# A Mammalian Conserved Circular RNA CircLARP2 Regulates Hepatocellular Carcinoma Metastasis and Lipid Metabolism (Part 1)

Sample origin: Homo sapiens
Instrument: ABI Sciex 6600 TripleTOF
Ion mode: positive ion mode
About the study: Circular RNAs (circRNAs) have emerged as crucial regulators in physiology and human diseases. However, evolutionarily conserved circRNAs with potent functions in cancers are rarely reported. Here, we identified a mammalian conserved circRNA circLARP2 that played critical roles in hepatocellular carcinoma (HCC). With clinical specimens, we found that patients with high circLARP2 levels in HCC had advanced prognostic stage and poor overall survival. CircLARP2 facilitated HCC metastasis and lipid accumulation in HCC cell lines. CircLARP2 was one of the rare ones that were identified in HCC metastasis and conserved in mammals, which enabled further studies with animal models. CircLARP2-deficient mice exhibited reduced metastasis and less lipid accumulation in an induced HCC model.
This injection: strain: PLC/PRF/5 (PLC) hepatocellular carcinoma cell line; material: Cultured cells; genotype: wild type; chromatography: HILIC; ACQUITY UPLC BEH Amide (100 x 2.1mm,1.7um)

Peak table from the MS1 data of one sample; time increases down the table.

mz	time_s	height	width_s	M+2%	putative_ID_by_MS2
278.245	33	3.4e4	4	-
265.200	33	2.5e4	4	-
327.251	33	2.2e4	3	-
288.251	33	6.0e4	3	-
251.186	33	5.5e4	3	-
435.393	33	5.4e4	3	-	C27H51N2O2+
180.100	33	5.3e4	4	-
526.428	33	3.3e4	3	-
570.456	33	3.1e4	2	-
309.225	33	2.3e4	3	-
512.414	33	2.2e4	2	-
219.114	34	5.5e4	4	-
251.183	34	4.5e4	6	-
237.168	34	4.0e4	4	-
325.246	34	3.8e4	2	-
281.195	34	2.7e4	3	-
760.584	35	1.0e6	3	8
786.599	35	4.2e5	3	13
758.568	35	2.9e5	3	-	PC 34:2, C42H80NO8P [M+H]+
746.588	35	8.2e4	3	-
784.584	35	6.2e4	3	-
782.564	35	5.1e4	3	-
744.585	35	4.5e4	3	-
716.554	35	2.7e4	3	-
768.587	35	2.2e4	3	-
732.554	36	5.4e5	3	10
718.568	36	6.0e4	3	-	PC O-32:1, C40H80NO7P [M+H]+
706.533	36	5.6e4	4	8	C38H76NO8P [M+H]+
184.073	36	4.8e4	3	-
704.520	36	3.3e4	4	-
730.534	36	3.2e4	4	-
358.366	36	2.4e5	3	4
356.351	36	1.1e5	5	-
374.361	36	3.3e4	6	-
485.497	36	2.4e4	3	-
330.336	37	7.5e5	3	2	C20H44NO2+
290.267	37	1.1e5	3	3
346.330	37	7.1e4	3	-	C20H44NO3+
316.319	37	3.0e4	5	-
302.304	38	1.2e6	3	3
367.130	38	2.9e4	3	-
274.274	38	3.8e6	3	-
318.300	38	3.4e5	3	2
362.326	38	7.3e4	3	-
703.570	39	1.0e5	3	14
701.555	39	2.3e4	3	-	SM 34:2;O2, C39H77N2O6P [M+H]+
219.174	41	4.4e4	8	-
355.061	41	4.4e4	5	8
246.243	44	1.6e5	7	-	C14H32NO2+
130.064	45	2.5e4	31	-	C9H8N+
102.054	46	2.2e4	6	-
325.248	49	2.4e4	5	6
134.080	50	1.4e5	6	2	C5H12NO3+
116.070	50	1.1e5	7	-
74.059	50	2.7e4	8	-
79.020	55	1.2e5	7	4
80.049	59	7.7e4	7	-
123.054	60	2.4e6	7	1
243.087	60	3.1e4	9	-	lumichrome, C12H10N4O2 [M+H]+
195.122	60	2.2e4	13	-
356.350	64	7.5e4	6	-
358.367	65	1.6e5	5	3
239.148	67	1.1e5	14	-
120.065	67	4.1e4	10	-
330.336	68	5.8e5	5	2	C20H44NO2+
316.319	69	2.3e4	7	-
111.054	70	3.9e4	31	-	C5H7N2O+
302.305	71	1.1e6	5	2
355.062	71	3.1e4	35	-
300.201	73	4.2e4	17	-	C12H26O7 [M+NH4]+
283.175	74	1.4e5	15	4	C12H26O7 [M+H]+
130.085	74	1.2e5	13	-
346.330	74	3.9e4	7	3
70.065	75	4.0e4	13	-
274.274	76	3.1e6	8	2
318.299	79	2.2e5	7	3
344.226	82	8.8e4	15	5
362.325	82	3.4e4	8	4
246.242	83	5.0e5	7	2	C14H32NO2+
327.200	83	8.0e4	16	3
150.054	88	3.8e4	17	-	C8H8NO2+
388.253	90	7.4e4	16	-
371.226	91	2.6e4	17	-
218.211	94	1.6e5	17	2
262.237	97	7.3e4	17	-
298.096	98	7.4e5	14	3	5'-methylthioadenosine, C11H15N5O3S [M+H]+
136.061	98	6.4e4	14	-
432.279	98	4.1e4	16	4
290.269	99	1.6e5	11	2
144.065	103	3.0e4	14	-	C6H10NO3+
476.305	107	2.9e4	11	5
152.070	111	7.4e4	30	-	C8H10NO2+
282.279	112	4.1e4	6	-
170.081	113	1.6e5	29	-	pyridoxine, C8H11NO3 [M+H]+
202.180	113	4.8e4	9	1	4-Hydroxy-1-(2-hydroxyethyl)-2,2,6,6-tetramethylpiperidine, C11H23NO2 [M+H]+
134.060	113	2.5e4	29	-	C8H8NO+
226.180	115	3.0e4	12	-
732.554	124	8.4e4	13	-
167.092	128	3.6e4	11	-
234.185	130	5.5e4	5	2
367.132	133	6.5e4	15	-
286.310	134	7.3e4	4	2
258.278	137	1.9e5	4	1
790.574	138	2.7e4	4	-	PC O-38:7, C46H80NO7P [M+H]+
792.588	139	3.3e4	5	-
794.601	140	2.1e4	6	28	C46H84NO7P [M+H]+
806.566	141	3.6e4	4	-	C46H81NO8P+
768.586	141	2.1e4	6	-
230.248	141	4.5e5	3	1
808.580	141	3.5e4	6	-
744.585	142	4.1e4	7	-
786.600	143	4.2e5	5	14
784.582	143	5.7e4	5	-
782.566	143	4.3e4	9	-
716.555	143	2.4e4	5	-	PC O-32:2, C40H78NO7P [M+H]+
760.586	144	8.9e5	6	9
758.569	144	2.7e5	5	-
184.073	144	2.6e4	9	-
732.555	146	5.8e5	5	9
130.158	146	1.6e5	5	-
718.569	146	5.1e4	5	-
730.533	146	2.9e4	5	-	PC 32:2, C40H76NO8P [M+H]+
754.534	147	2.3e4	6	-
704.521	147	4.4e4	4	-	C38H74NO8P [M+H]+
202.215	147	2.6e4	3	-
706.537	149	9.4e4	4	8
678.506	149	2.7e4	5	10
136.060	157	1.9e5	9	-
318.299	157	2.8e4	4	-
650.437	158	3.1e4	4	7	C33H65NO9P+
426.356	166	1.1e5	3	-	CAR 18:1, C25H47NO4 [M+H]+
268.103	167	2.0e6	9	1
227.125	168	3.6e4	8	2
114.065	168	7.0e5	9	-	C4H8N3O+
210.133	168	2.1e4	14	-
400.341	169	2.9e5	3	4
398.325	170	5.8e4	3	-
372.310	172	1.6e5	3	3
729.587	174	3.0e4	4	-
434.337	174	2.9e4	5	-
508.373	174	2.7e4	7	-
703.575	175	1.7e6	4	8
701.557	175	1.9e5	4	-	C39H78N2O6P+
347.164	175	2.7e4	7	7
689.556	176	1.3e5	3	9
184.072	176	1.1e5	4	-	C5H15NO4P+
347.159	176	2.6e4	6	7
675.542	176	2.4e5	3	9	C37H76N2O6P+
309.125	176	2.8e4	5	-
344.278	178	2.6e4	4	-
506.358	178	3.3e4	5	-
466.326	179	4.8e4	4	-	C23H48NO6P [M+H]+
480.343	180	1.3e5	3	5	C24H51NO6P+
568.340	183	1.2e5	3	30	LPC 22:6, C30H50NO7P [M+H]+
164.056	183	5.6e4	15	-	C6H5N5O [M+H]+
550.384	183	3.2e4	4	-	LPC 20:1, C28H56NO7P [M+H]+
546.352	184	2.1e4	6	-
544.338	184	5.2e4	3	-	C26H52NNaO7P+
522.355	185	1.3e6	3	17
438.297	187	4.2e4	4	5	LPE O-16:1, C21H44NO6P [M+H]+
510.352	187	2.3e4	5	6
520.336	187	6.3e4	4	-	C26H51NO7P+
496.338	188	1.2e6	3	3	LPC 16:0, C24H50NO7P [M+H]+
309.126	188	6.5e4	3	4
494.323	189	3.4e5	3	-
508.369	189	3.2e4	5	-
217.107	189	2.1e4	7	2
526.291	191	2.2e4	3	17	LPE 22:6, C27H44NO7P [M+H]+
482.352	191	5.3e4	2	5
468.307	192	7.5e4	3	3	LPC 14:0, C22H46NO7P [M+H]+
480.307	193	2.6e4	4	-
238.107	193	2.6e4	5	-	N-lactoyl-phenylalanine, C12H15NO4 [M+H]+
74.095	194	1.6e5	4	-
651.532	196	2.0e4	4	-
627.533	196	3.0e5	4	29
625.517	196	1.7e5	4	-	C39H70NaO4+
599.502	198	4.9e4	3	-
601.516	199	4.7e4	4	-
603.534	199	1.6e5	4	8	C39H72O5 [M+H-H2O]+
575.502	201	4.5e4	4	-
577.517	201	2.8e4	4	6
158.117	202	2.1e4	5	-
277.118	203	3.1e4	4	2
233.095	206	3.1e4	4	-
247.108	208	3.4e5	3	1	N-Acetyltryptophan, C13H14N2O3 [M+H]+
201.101	208	1.2e5	3	-
188.070	208	9.4e4	3	-
229.096	208	9.0e4	4	-
205.097	208	5.8e4	4	-
159.091	208	4.6e4	3	-
130.064	208	2.7e4	4	-
104.106	210	3.2e6	4	-
219.079	213	4.0e4	8	9	C8H15N2O3S+
137.045	215	1.2e5	6	-
189.133	222	2.1e4	3	-	C7H17N4O2+
332.164	224	7.7e4	5	-
254.102	225	2.7e5	4	2
208.096	225	1.6e5	4	-	C11H14NO3+
205.063	225	8.4e4	4	-
165.054	225	6.0e4	4	-
210.080	225	5.3e4	4	-
243.133	225	3.3e4	4	-	C11H19N2O4+
236.091	225	2.7e4	4	-
224.091	225	3.3e5	4	1
178.086	225	3.2e5	4	-	C10H12NO2+
136.075	225	3.0e5	4	-	C8H10NO+
182.080	225	2.3e5	4	-	Tyrosine, C9H11NO3 [M+H]+
206.079	225	7.2e4	4	-
119.048	225	2.7e4	4	-	C8H7O+
91.053	225	2.2e4	4	-
275.159	227	3.6e4	4	-
232.092	230	2.0e4	4	-
246.169	231	1.5e6	7	-
174.022	231	2.3e4	5	-
191.047	232	4.4e5	4	4	C6H11N2O3S+
88.021	232	4.5e4	4	4	C3H6NS+
213.029	232	2.2e4	3	4
137.070	233	6.3e4	12	-
273.047	233	2.5e4	4	8
257.073	233	2.4e4	4	3
247.173	234	1.5e5	7	1
266.137	235	2.3e4	5	11	C14H20NO4+
524.294	236	2.1e4	5	-
256.104	239	7.2e4	4	2
235.074	239	4.2e4	4	5	C8H15N2O4S+
260.074	240	2.3e4	4	-
244.062	241	2.3e4	3	5
222.079	242	4.2e4	4	5
238.094	242	3.4e4	5	-
583.323	242	3.4e4	3	5
341.304	242	2.8e4	3	-
276.049	243	6.3e4	5	7
166.085	248	3.8e5	5	1	Phenylalanine, C9H11NO2 [M+H]+
648.066	248	1.3e5	4	29
120.080	248	7.9e5	5	-
232.154	248	5.5e5	5	1	C11H22NO4+
270.110	248	1.3e5	6	9
687.075	248	7.2e4	3	32
103.053	248	6.8e4	5	-	C8H7+
445.030	248	5.5e4	5	26
211.036	248	4.9e4	6	8
473.142	248	3.3e4	4	17
188.070	249	3.0e5	5	1
260.052	249	2.4e5	6	7
205.096	249	7.8e4	5	1
484.040	249	3.1e4	5	23
243.052	249	2.4e4	6	10
146.060	249	2.4e4	5	-
168.065	249	2.2e4	5	-
204.086	250	6.8e4	6	-
138.055	250	4.4e4	5	-
186.075	250	3.5e4	6	-
241.998	250	7.0e5	8	11
281.009	250	1.8e5	6	14
543.008	250	7.4e4	3	30
339.972	250	3.7e4	7	21
582.017	250	2.8e4	3	23
104.106	251	2.1e5	6	-
437.950	251	7.6e4	6	28
614.080	251	3.9e4	4	28
509.023	252	8.8e4	4	30
411.047	252	5.0e4	4	23
580.096	253	6.3e4	4	30
377.063	253	1.8e5	4	21
132.101	253	1.2e5	5	-
86.096	253	1.0e5	5	-
546.111	253	9.3e4	4	24
475.040	254	2.1e5	4	24
670.992	254	8.9e4	5	40
840.042	254	4.8e4	4	58
573.014	254	4.0e4	5	48
742.064	254	3.8e4	4	47
208.014	255	9.1e5	6	13
403.966	255	4.3e5	6	25
305.989	255	3.7e5	6	20
768.968	255	1.0e5	4	51
697.898	256	2.9e5	5	46
599.919	256	2.2e5	5	41
501.942	256	7.3e4	6	36
701.892	256	2.9e4	6	16
795.872	257	3.2e4	4	54
724.799	257	7.7e4	5	61
822.774	257	5.6e4	5	61
1018.728	257	2.1e4	5	84
238.913	258	3.4e4	5	-
920.749	258	3.4e4	5	69
234.916	259	2.3e6	7	18
136.939	259	8.4e5	7	15
626.824	259	8.4e5	5	46
528.847	259	7.4e5	5	43
430.870	259	2.1e5	5	34
630.820	259	8.0e4	6	12
532.842	259	5.2e4	6	-
336.889	259	4.1e4	6	7
332.894	259	1.3e6	6	25
176.874	261	3.0e4	10	-
377.064	262	8.7e4	5	26
475.040	262	8.2e4	5	30
377.061	263	1.0e5	3	23
546.113	263	9.1e4	3	32
156.041	264	1.6e6	5	6
273.121	264	1.3e6	5	6
118.086	265	6.4e5	6	5
112.051	265	2.2e4	6	10
86.096	265	5.0e5	7	-	C5H12N+
306.213	265	1.0e5	6	2
69.069	265	2.3e4	6	-
132.101	266	3.9e5	7	1
257.146	266	6.6e4	5	-
189.134	267	2.7e4	9	-	C7H17N4O2+
140.068	267	2.1e4	5	-
278.065	267	5.7e4	7	-
335.214	269	2.3e4	5	-
335.216	269	2.1e4	5	-
256.095	270	7.2e4	5	-
186.075	270	3.5e4	7	-
138.054	270	3.3e4	7	-
296.030	270	2.1e4	8	15
218.138	271	4.1e6	5	-
159.065	271	1.0e5	5	1
435.267	271	6.5e4	4	-	C20H39N2O8+
204.086	271	5.0e4	8	2	C8H14NO5+
197.020	271	3.3e4	5	-
240.117	271	2.5e4	3	-
473.220	271	2.1e4	4	-	C20H38KN2O8+
220.117	271	2.5e5	7	3	pantothenic acid, C9H17NO5 [M+H]+
258.073	273	1.7e5	9	-
242.099	273	5.2e4	8	-
244.077	274	4.4e4	10	-
260.052	275	2.2e5	8	8
150.057	276	2.3e5	8	4	Methionine, C5H11NO2S [M+H]+
104.052	276	5.5e4	8	6
133.030	277	1.8e5	8	4	C5H9O2S+
120.101	277	4.2e4	12	-	C5H14NO2+
137.070	277	4.1e5	9	-
162.075	282	3.5e5	6	1	C6H12NO4+
130.049	282	1.3e5	6	1
116.070	282	9.5e4	6	-	C5H10NO2+
145.049	282	3.9e4	6	1
84.043	283	6.3e4	6	-
222.013	284	3.8e4	6	8
237.988	285	3.6e5	4	13
437.011	285	6.0e4	3	21
225.969	286	4.1e4	5	20
534.988	286	2.7e4	3	-
335.964	287	8.4e4	4	-
433.941	287	8.4e4	3	27
176.873	287	5.5e4	6	-
727.869	287	4.1e4	4	59
629.893	287	3.6e4	4	47
332.893	289	1.4e6	9	25
136.939	289	8.7e5	11	13
626.824	289	8.7e5	7	46
528.847	289	8.0e5	8	39
430.870	289	2.1e5	8	34
630.819	289	7.8e4	8	12
724.800	289	7.1e4	6	65
822.775	289	5.6e4	5	60
532.842	289	4.7e4	8	12
336.890	289	3.3e4	10	7
920.752	289	2.8e4	6	86
234.916	290	2.3e6	9	19
238.913	291	2.8e4	10	-
453.945	292	9.3e4	6	30
355.968	292	3.7e4	7	-
747.875	292	2.1e4	6	58
781.855	292	2.1e4	7	67
257.992	293	5.0e5	7	13
389.951	293	3.1e5	7	27
291.974	293	2.9e5	6	19
295.948	293	9.9e4	7	21
589.878	293	8.9e4	6	42
487.927	293	5.9e4	7	43
687.867	293	4.8e4	5	-
393.925	293	3.7e4	6	33
491.901	293	3.6e4	6	39
510.999	293	2.5e4	5	31
646.934	293	2.4e4	6	-
689.852	293	2.2e4	6	-
413.026	293	2.1e4	5	-
193.997	293	4.7e5	7	13
683.882	293	2.1e5	7	49
585.905	293	1.7e5	7	43
447.007	293	4.9e4	5	34
740.936	293	4.8e4	5	55
349.031	293	4.3e4	5	27
642.961	293	3.3e4	5	50
72.080	295	2.5e4	8	-
182.080	296	5.6e4	8	-	Tyrosine, C9H11NO3 [M+H]+
165.054	296	4.3e4	9	-
136.075	296	3.8e4	8	-
512.872	296	7.2e4	4	37
610.849	296	6.4e4	3	43
340.053	296	3.0e4	4	-
667.906	296	2.7e4	3	31
201.933	296	2.4e4	6	-
242.079	297	2.8e5	4	8
316.919	297	2.5e5	4	12
183.005	297	9.5e4	4	-
414.896	297	7.8e4	4	29
